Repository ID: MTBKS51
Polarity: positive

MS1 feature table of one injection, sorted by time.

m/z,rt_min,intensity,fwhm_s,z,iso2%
833.602,16.42,1.1e2,9,-,-
478.417,16.42,9.9e1,8,-,-
459.342,16.42,9.6e1,15,-,-
704.667,16.42,6.2e1,5,-,-
402.281,16.42,6.0e1,24,-,-
471.348,16.42,5.8e1,3,-,-
413.276,16.42,4.7e1,3,-,-
660.474,16.42,4.3e1,5,-,-
358.260,16.42,3.7e1,3,-,-
636.610,16.43,1.2e2,12,-,-
553.521,16.43,1.2e2,4,-,-
543.429,16.43,9.8e1,8,-,-
794.537,16.43,8.8e1,5,-,-
411.351,16.43,6.9e1,9,-,-
846.627,16.43,6.6e1,8,-,-
405.314,16.43,4.4e1,6,-,-
803.591,16.43,4.4e1,8,-,-
409.340,16.43,4.4e1,12,-,-
412.363,16.43,4.3e1,4,-,-
720.692,16.43,3.8e1,3,-,-
686.492,16.43,3.5e1,3,-,-
391.285,16.44,1.1e2,11,-,-
525.501,16.44,1.0e2,4,-,-
449.370,16.44,9.1e1,17,-,-
541.414,16.44,7.4e1,4,-,-
751.505,16.44,6.4e1,8,-,-
355.287,16.44,6.1e1,14,-,-
661.618,16.44,6.1e1,5,-,-
623.509,16.44,4.9e1,4,-,-
839.560,16.44,4.8e1,7,-,-
403.287,16.44,4.7e1,7,-,-
186.979,16.44,3.7e1,6,-,-
642.557,16.45,1.2e2,14,-,-
758.567,16.45,7.3e1,11,-,-
102.084,16.45,7.3e1,10,-,-
685.552,16.45,7.1e1,4,-,-
630.454,16.45,6.7e1,4,-,-
644.474,16.45,6.3e1,2,-,-
625.623,16.45,4.2e1,7,-,-
406.328,16.45,4.1e1,10,-,-
441.351,16.46,1.3e2,11,-,-
507.447,16.46,1.2e2,31,-,-
504.426,16.46,1.0e2,3,-,-
584.484,16.46,1.0e2,9,-,-
621.584,16.46,9.9e1,10,-,-
517.425,16.46,9.2e1,11,-,-
794.551,16.46,8.6e1,4,-,-
616.444,16.46,8.2e1,18,-,-
659.503,16.46,7.4e1,10,-,-
394.335,16.46,7.3e1,4,-,-
586.426,16.46,7.0e1,5,-,-
695.581,16.46,5.7e1,5,-,-
639.627,16.46,5.1e1,2,-,-
392.292,16.46,4.8e1,5,-,-
349.281,16.46,3.8e1,4,-,-
586.512,16.46,1.0e2,4,-,-
802.593,16.46,8.0e1,6,-,-
664.645,16.46,7.5e1,5,1,-
641.544,16.46,7.1e1,3,-,-
610.601,16.47,1.1e2,6,-,-
545.448,16.47,9.2e1,5,-,-
541.424,16.47,8.1e1,3,-,-
407.326,16.47,5.6e1,10,-,-
511.387,16.47,5.5e1,4,-,-
528.525,16.47,4.6e1,4,-,-
724.615,16.47,4.4e1,5,-,-
791.574,16.47,4.1e1,5,-,-
396.326,16.48,1.4e2,59,-,-
579.541,16.48,1.3e2,8,-,-
495.447,16.48,8.6e1,5,-,-
393.310,16.48,6.6e1,6,-,-
716.534,16.48,5.9e1,6,-,-
760.549,16.48,5.2e1,9,-,-
702.530,16.49,1.4e2,8,-,-
746.545,16.49,1.3e2,7,-,-
424.356,16.49,1.3e2,11,-,-
455.382,16.49,1.1e2,8,-,-
605.558,16.49,1.1e2,5,-,-
543.422,16.49,1.0e2,13,-,-
489.332,16.49,9.7e1,3,-,-
451.380,16.49,9.7e1,16,-,-
540.422,16.49,6.7e1,8,-,-
515.397,16.49,6.6e1,3,-,-
699.558,16.49,6.6e1,3,-,-
582.475,16.49,6.2e1,3,-,-
467.351,16.49,5.9e1,4,-,-
643.477,16.49,5.6e1,4,-,-
925.225,16.49,5.0e1,3,-,-
615.497,16.50,1.3e2,4,-,-
565.526,16.50,1.2e2,7,-,-
714.547,16.50,1.1e2,3,-,-
544.464,16.50,9.8e1,10,-,-
519.437,16.50,9.2e1,5,-,-
475.380,16.50,8.6e1,7,-,-
513.407,16.50,8.3e1,8,-,-
597.484,16.50,7.7e1,10,-,-
394.328,16.50,5.9e1,5,-,-
500.407,16.50,5.4e1,5,-,-
667.541,16.50,4.8e1,2,-,-
926.240,16.50,4.4e1,3,-,-
284.292,16.50,3.7e1,5,-,-
553.523,16.51,1.3e2,4,-,-
539.506,16.51,1.2e2,5,-,-
523.480,16.51,1.2e2,6,-,-
493.434,16.51,9.5e1,10,-,-
473.357,16.51,8.6e1,14,-,-
569.565,16.51,7.7e1,8,-,-
617.566,16.51,7.1e1,5,-,-
660.470,16.51,6.5e1,4,-,-
448.302,16.51,6.2e1,5,-,-
403.293,16.51,6.0e1,5,-,-
707.473,16.51,5.2e1,5,-,-
469.285,16.51,5.2e1,5,-,-
322.288,16.51,3.7e1,13,-,-
705.487,16.52,1.3e2,5,1,-
569.557,16.52,7.5e1,5,-,-
434.358,16.52,5.3e1,24,-,-
718.671,16.52,4.5e1,6,-,-
671.545,16.52,9.4e1,4,-,-
638.628,16.52,8.2e1,6,-,-
516.435,16.52,8.1e1,8,-,-
726.613,16.52,7.2e1,6,-,-
644.472,16.52,6.2e1,8,-,-
291.247,16.52,5.3e1,27,-,-
925.240,16.52,5.1e1,7,-,-
926.226,16.52,4.8e1,5,1,-
527.523,16.52,4.5e1,5,-,-
689.642,16.52,4.3e1,9,-,-
661.474,16.53,1.2e2,13,-,-
631.570,16.53,8.1e1,7,-,-
652.639,16.53,7.2e1,5,-,-
674.625,16.53,6.9e1,5,-,-
352.285,16.53,6.3e1,4,-,-
484.478,16.53,5.2e1,7,-,-
420.345,16.53,4.5e1,6,-,-
525.491,16.54,1.1e2,4,-,-
589.518,16.54,1.1e2,7,-,-
735.429,16.54,9.7e1,5,-,-
533.372,16.54,7.7e1,5,-,-
712.600,16.54,7.1e1,4,-,-
610.504,16.54,6.8e1,7,-,-
721.467,16.54,5.5e1,3,-,-
675.640,16.54,4.2e1,4,-,-
512.397,16.55,1.3e2,38,-,-
626.519,16.55,1.2e2,9,-,-
661.463,16.55,1.2e2,6,-,-
479.409,16.55,1.0e2,11,-,-
466.409,16.55,1.0e2,4,-,-
545.454,16.55,9.5e1,11,-,-
663.607,16.55,8.3e1,6,-,-
499.382,16.55,7.7e1,8,-,-
668.580,16.55,7.7e1,4,-,-
554.429,16.55,6.3e1,3,-,-
663.440,16.55,5.2e1,3,-,-
313.232,16.55,5.1e1,7,-,-
802.590,16.55,3.8e1,6,-,-
379.295,16.56,1.4e2,26,-,-
531.423,16.56,1.3e2,7,-,-
509.462,16.56,1.2e2,27,-,-
648.613,16.56,1.2e2,11,-,-
610.609,16.56,9.5e1,5,-,-
443.329,16.56,9.3e1,9,-,-
541.429,16.56,6.7e1,4,-,-
924.234,16.56,5.1e1,4,-,-
570.575,16.56,4.7e1,5,-,-
542.541,16.56,4.6e1,6,-,-
345.232,16.56,3.8e1,6,-,-
353.282,16.56,3.8e1,10,-,-
746.543,16.57,8.5e1,18,-,-
690.652,16.57,7.1e1,3,-,-
103.957,16.57,6.0e1,63,-,-
654.193,16.57,5.4e1,7,-,-
419.324,16.57,5.1e1,4,-,-
503.338,16.57,4.9e1,3,-,-
405.307,16.57,3.5e1,5,-,-
551.500,16.57,1.3e2,4,-,-
646.596,16.57,1.3e2,41,-,-
636.617,16.57,1.3e2,5,-,-
617.442,16.57,1.2e2,5,-,-
585.478,16.57,1.1e2,12,-,-
490.421,16.57,7.9e1,9,-,-
667.176,16.57,7.4e1,3,-,-
668.185,16.57,7.0e1,3,-,-
476.397,16.57,6.8e1,4,-,-
669.178,16.57,6.4e1,3,-,-
668.571,16.57,6.2e1,3,-,-
541.540,16.57,5.1e1,5,-,-
433.338,16.57,4.7e1,5,-,-
456.437,16.57,4.6e1,4,-,-
628.526,16.58,1.4e2,6,-,-
481.422,16.58,1.2e2,12,-,-
553.530,16.58,1.1e2,8,-,-
583.469,16.58,8.9e1,19,-,-
674.612,16.58,8.8e1,5,-,-
635.599,16.58,8.6e1,9,-,-
699.577,16.58,7.7e1,4,-,-
726.593,16.58,7.0e1,5,-,-
627.187,16.58,5.7e1,5,-,-
631.479,16.58,5.0e1,3,-,-
582.467,16.59,1.0e2,10,-,-
